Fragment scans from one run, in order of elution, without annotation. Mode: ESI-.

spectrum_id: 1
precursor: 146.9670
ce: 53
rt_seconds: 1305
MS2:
61.9882 [9999] 102.9499 [1037]
89.0250 [712] 87.9258 [529]

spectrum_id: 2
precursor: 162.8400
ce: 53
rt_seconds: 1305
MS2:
162.8399 [9999] 96.9133 [1661]
118.9148 [1543] 85.8955 [1417]

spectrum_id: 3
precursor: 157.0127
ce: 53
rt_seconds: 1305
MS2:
89.0252 [9999] 91.9760 [1972]
72.2943 [1265] 106.9714 [1242]
76.6637 [1231] 71.4829 [1222]
51.3735 [1046] 51.8382 [1023]

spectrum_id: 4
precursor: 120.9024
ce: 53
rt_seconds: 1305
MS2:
102.5216 [9999] 81.2685 [9600]
73.0470 [9361] 59.4716 [9207]
92.5029 [8865]

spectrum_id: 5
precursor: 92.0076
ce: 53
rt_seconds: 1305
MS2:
64.9080 [9999] 53.9645 [8236]

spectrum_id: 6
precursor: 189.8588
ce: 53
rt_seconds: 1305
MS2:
135.5710 [9999] 90.0985 [9257]
108.8922 [9008] 54.7079 [8476]

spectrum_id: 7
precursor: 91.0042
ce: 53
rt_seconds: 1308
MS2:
79.1151 [9999] 87.7164 [9406]
50.7982 [8130] 78.9277 [8012]

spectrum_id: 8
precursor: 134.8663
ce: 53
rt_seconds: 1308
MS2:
134.8667 [9999] 100.3150 [1017]
89.0248 [950] 87.4237 [784]
62.4394 [728]

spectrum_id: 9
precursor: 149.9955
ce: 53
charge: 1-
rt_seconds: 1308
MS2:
76.3214 [9999] 60.8356 [8114]
50.7188 [5800]

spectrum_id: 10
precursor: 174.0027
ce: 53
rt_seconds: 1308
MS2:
61.9882 [9999] 89.0251 [697]
98.9450 [654] 95.1276 [563]
60.0020 [544]

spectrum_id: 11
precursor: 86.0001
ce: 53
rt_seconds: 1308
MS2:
86.0002 [9999] 72.4043 [3491]

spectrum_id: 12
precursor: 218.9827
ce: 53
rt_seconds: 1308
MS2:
202.8666 [9999] 74.5295 [9633]
175.6840 [9047] 80.3138 [8734]

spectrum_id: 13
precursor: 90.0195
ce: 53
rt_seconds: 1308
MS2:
65.0706 [9999] 65.9745 [8488]
64.9288 [7881]

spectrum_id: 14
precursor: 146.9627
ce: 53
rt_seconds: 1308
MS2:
61.9883 [9999] 89.0250 [637]
87.9263 [441] 136.8551 [385]

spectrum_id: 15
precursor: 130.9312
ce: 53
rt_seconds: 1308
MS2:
85.0666 [9999] 52.0561 [9906]
50.8983 [8968]

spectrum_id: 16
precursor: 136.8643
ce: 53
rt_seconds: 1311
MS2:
93.0355 [9999] 136.8640 [7636]
65.0400 [2937] 134.9413 [2844]
55.9602 [2834] 122.9601 [2771]

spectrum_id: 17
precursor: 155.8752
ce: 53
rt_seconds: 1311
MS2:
57.9756 [9999] 155.8756 [1455]
70.3927 [1291] 146.6450 [1291]
102.1748 [1221] 85.7278 [1189]
67.4263 [1127] 105.7648 [1110]
73.2724 [1103] 54.4664 [1038]
105.7718 [1004] 54.4280 [909]

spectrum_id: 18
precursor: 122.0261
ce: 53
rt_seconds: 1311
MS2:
61.9882 [9999] 94.0304 [8378]
122.0261 [5698] 50.9092 [3945]

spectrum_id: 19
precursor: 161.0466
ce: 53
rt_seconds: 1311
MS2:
73.0296 [9999] 73.5750 [9700]
56.6147 [8642] 101.0871 [8379]
55.5053 [8349] 85.8597 [8318]
104.7861 [8060]

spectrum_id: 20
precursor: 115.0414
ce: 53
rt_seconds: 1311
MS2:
91.9750 [9999] 63.0294 [8568]
52.6475 [7187]

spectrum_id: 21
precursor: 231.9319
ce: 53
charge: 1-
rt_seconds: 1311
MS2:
207.5919 [9999] 165.0985 [8988]
73.7766 [7807] 84.0328 [7753]
72.5628 [7558] 61.6256 [7426]

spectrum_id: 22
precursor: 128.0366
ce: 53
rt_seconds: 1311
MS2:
111.5293 [9999] 125.8156 [9711]
104.1177 [9149] 105.8410 [8710]
77.4193 [7958]

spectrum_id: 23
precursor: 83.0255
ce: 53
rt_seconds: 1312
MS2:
83.0257 [9999] 78.4939 [6572]
80.8783 [6303] 56.0540 [6054]
54.4879 [6020] 59.5127 [5995]
65.2760 [5610]

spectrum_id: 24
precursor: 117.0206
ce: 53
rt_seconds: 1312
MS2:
99.9264 [9999] 73.0297 [8109]
71.0501 [6187] 66.8998 [4782]

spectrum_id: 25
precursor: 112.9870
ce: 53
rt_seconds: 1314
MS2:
68.9957 [9999] 110.4797 [528]
66.2644 [501] 68.8511 [494]

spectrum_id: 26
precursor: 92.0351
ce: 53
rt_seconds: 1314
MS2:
92.0353 [9999] 67.6888 [617]
87.2634 [543] 64.9239 [506]
54.6070 [439]

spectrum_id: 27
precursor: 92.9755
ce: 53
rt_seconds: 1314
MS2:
79.6860 [9999] 65.0143 [9726]

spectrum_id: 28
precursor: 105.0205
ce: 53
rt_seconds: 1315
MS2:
60.8444 [9999] 56.3240 [8686]
50.4245 [7924]

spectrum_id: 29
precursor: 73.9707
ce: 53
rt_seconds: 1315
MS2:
68.8288 [9999] 69.6154 [9027]
69.3741 [8559] 70.3616 [8539]
65.6475 [8529] 60.5208 [7944]

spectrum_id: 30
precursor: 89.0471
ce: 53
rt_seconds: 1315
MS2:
71.0139 [9999] 87.0094 [8237]

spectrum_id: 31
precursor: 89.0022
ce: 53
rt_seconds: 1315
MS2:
71.0140 [9999] 87.0094 [8859]

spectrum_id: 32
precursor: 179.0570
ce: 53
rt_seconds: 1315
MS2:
162.1727 [9999] 57.9754 [9979]
113.1243 [8437] 164.2455 [8217]
68.5920 [7773] 52.8420 [7084]
176.5467 [7079] 58.3839 [6669]
54.3074 [6401]

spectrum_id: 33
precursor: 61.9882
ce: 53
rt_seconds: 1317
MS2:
61.9883 [9999]

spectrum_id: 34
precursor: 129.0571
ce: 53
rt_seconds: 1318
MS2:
84.9439 [9999] 81.8054 [3198]
83.2049 [2761] 61.4540 [2715]
106.7903 [2666] 58.0037 [2636]
65.7301 [2597] 63.8663 [2475]

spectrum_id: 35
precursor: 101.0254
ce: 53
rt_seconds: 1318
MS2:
91.9762 [9999] 58.0828 [8637]
70.9941 [7621] 53.9317 [7143]

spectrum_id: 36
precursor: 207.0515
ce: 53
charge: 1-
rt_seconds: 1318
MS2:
158.9586 [9999] 138.7813 [9750]
107.0610 [8359] 119.1111 [8222]

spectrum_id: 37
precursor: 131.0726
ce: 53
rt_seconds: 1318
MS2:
85.0664 [9999] 99.0129 [6606]
63.7012 [6059] 67.6060 [6015]
108.7060 [5986] 55.3145 [5649]
52.2161 [4865]

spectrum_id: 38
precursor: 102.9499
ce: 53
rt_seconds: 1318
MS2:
59.0136 [9999] 73.0296 [7909]
57.0344 [6293]

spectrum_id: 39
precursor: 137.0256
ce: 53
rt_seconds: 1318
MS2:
93.0355 [9999] 137.0263 [1977]

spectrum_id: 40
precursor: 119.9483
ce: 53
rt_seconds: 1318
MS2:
61.9882 [9999] 97.7471 [1495]
93.4335 [1467] 72.7320 [1454]
66.8154 [1405] 58.7233 [1291]

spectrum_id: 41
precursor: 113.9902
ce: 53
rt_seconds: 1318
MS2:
105.9323 [9999] 88.1383 [8608]
74.8037 [8578] 94.6706 [8515]
61.9889 [8232] 75.5473 [7602]
81.6167 [7450]

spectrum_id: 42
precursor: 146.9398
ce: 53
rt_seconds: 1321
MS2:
61.9883 [9999] 89.0249 [663]
102.9501 [602] 87.9257 [475]
92.1265 [387]

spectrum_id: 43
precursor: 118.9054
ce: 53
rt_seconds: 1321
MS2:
75.8783 [9999] 76.7491 [9272]
50.2856 [8915] 51.8087 [8568]
55.1973 [8446]

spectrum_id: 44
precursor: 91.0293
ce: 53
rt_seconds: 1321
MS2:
91.0294 [9999] 65.8133 [3972]
67.4515 [3464] 63.7364 [3332]

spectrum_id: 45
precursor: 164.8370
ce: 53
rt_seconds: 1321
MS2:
164.8369 [9999] 154.5904 [8612]
150.7182 [7118] 54.8120 [7011]
65.8581 [6933] 87.9726 [6450]
94.7536 [5912] 74.2575 [5527]
59.1504 [5444] 55.9112 [5283]

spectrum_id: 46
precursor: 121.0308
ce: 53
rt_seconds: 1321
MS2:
121.0308 [9999] 91.9739 [2353]
97.0084 [1767] 104.9292 [1629]
93.9992 [1604] 108.0108 [1531]
54.0148 [1116]

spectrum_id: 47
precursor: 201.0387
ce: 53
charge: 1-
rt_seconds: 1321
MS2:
89.0249 [9999] 198.8856 [2218]
61.7602 [2192] 170.5761 [2174]
94.4023 [1954]

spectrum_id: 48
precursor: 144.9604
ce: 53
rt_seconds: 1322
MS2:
93.5041 [9999] 68.0773 [9760]
142.3516 [9467] 105.7783 [9140]
65.2214 [9101] 54.3458 [8500]
53.1098 [8217] 63.6730 [8173]
61.7736 [8149] 66.1170 [7509]

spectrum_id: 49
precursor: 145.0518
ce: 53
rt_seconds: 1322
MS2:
91.9768 [9999] 104.9674 [9887]
87.8869 [9403] 90.9095 [8529]

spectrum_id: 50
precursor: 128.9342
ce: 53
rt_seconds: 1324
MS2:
84.9441 [9999] 77.2985 [9628]
98.8733 [8393] 56.3099 [7807]

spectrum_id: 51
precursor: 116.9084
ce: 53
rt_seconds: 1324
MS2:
99.9269 [9999] 73.0298 [5580]
71.0504 [4326]

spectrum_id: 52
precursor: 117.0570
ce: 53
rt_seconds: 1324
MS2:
99.9267 [9999] 59.0135 [5948]
86.4323 [5682] 55.7772 [5103]
52.5266 [4872] 74.4333 [4872]

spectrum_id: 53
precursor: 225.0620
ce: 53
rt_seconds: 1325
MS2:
88.1085 [9999] 96.9160 [9291]
101.9691 [8578] 63.9599 [8568]

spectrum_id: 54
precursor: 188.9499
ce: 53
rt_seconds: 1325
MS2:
136.7954 [9999] 144.9604 [9760]
92.6512 [7968] 185.7220 [6581]
59.2195 [6469] 66.2666 [6269]
53.2647 [5668]

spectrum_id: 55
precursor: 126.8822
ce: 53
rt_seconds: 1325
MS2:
82.9465 [9999] 65.0104 [2776]
99.0004 [2402] 60.8728 [2374]
57.6902 [2185] 52.2903 [1963]

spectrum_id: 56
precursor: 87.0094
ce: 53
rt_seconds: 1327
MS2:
87.0093 [9999] 63.2099 [2705]
58.1969 [2561] 64.8270 [2502]
56.7894 [2304] 59.5301 [2065]

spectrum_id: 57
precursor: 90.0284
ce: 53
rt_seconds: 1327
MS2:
90.0285 [9999] 63.3115 [444]
86.0069 [419] 65.2365 [398]
51.9825 [365]

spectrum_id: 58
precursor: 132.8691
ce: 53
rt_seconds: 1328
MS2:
132.8691 [9999] 70.9160 [830]
94.4845 [790] 84.3955 [782]
100.3116 [781] 86.7199 [771]
95.5805 [693] 70.2342 [606]
70.4423 [589] 70.2426 [586]

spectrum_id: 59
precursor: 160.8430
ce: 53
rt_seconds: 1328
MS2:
160.8435 [9999] 73.0299 [1498]
106.4194 [1261] 141.7255 [1183]
145.2709 [1139] 57.0408 [1016]
57.6159 [962]

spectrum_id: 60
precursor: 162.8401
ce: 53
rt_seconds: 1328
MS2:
162.8405 [9999] 53.2747 [1400]
88.9873 [1383] 64.0485 [1285]
89.3289 [1279] 70.5020 [1127]
80.5709 [983]

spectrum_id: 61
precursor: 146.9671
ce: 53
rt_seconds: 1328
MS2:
61.9882 [9999] 89.0251 [763]
102.9497 [647] 118.9666 [536]
91.9741 [468] 60.9013 [399]

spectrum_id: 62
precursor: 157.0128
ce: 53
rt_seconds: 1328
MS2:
89.0250 [9999] 153.0202 [2184]
128.6152 [2163] 64.6799 [1970]
96.0182 [1636] 73.1181 [1551]
85.6553 [1492] 63.4765 [1452]
58.8250 [1427]

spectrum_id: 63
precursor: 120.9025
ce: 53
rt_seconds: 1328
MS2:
112.9798 [9999] 109.7245 [9049]

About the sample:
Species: Rattus norvegicus
Instrument: Thermo Q Exactive Orbitrap
Preparation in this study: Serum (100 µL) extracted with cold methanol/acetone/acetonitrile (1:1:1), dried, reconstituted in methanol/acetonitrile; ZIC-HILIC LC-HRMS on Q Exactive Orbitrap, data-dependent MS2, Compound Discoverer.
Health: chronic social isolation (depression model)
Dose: 15 mg/kg/day
Material: serum
Treatment: fluoxetine
Time: 3 weeks treatment
Project: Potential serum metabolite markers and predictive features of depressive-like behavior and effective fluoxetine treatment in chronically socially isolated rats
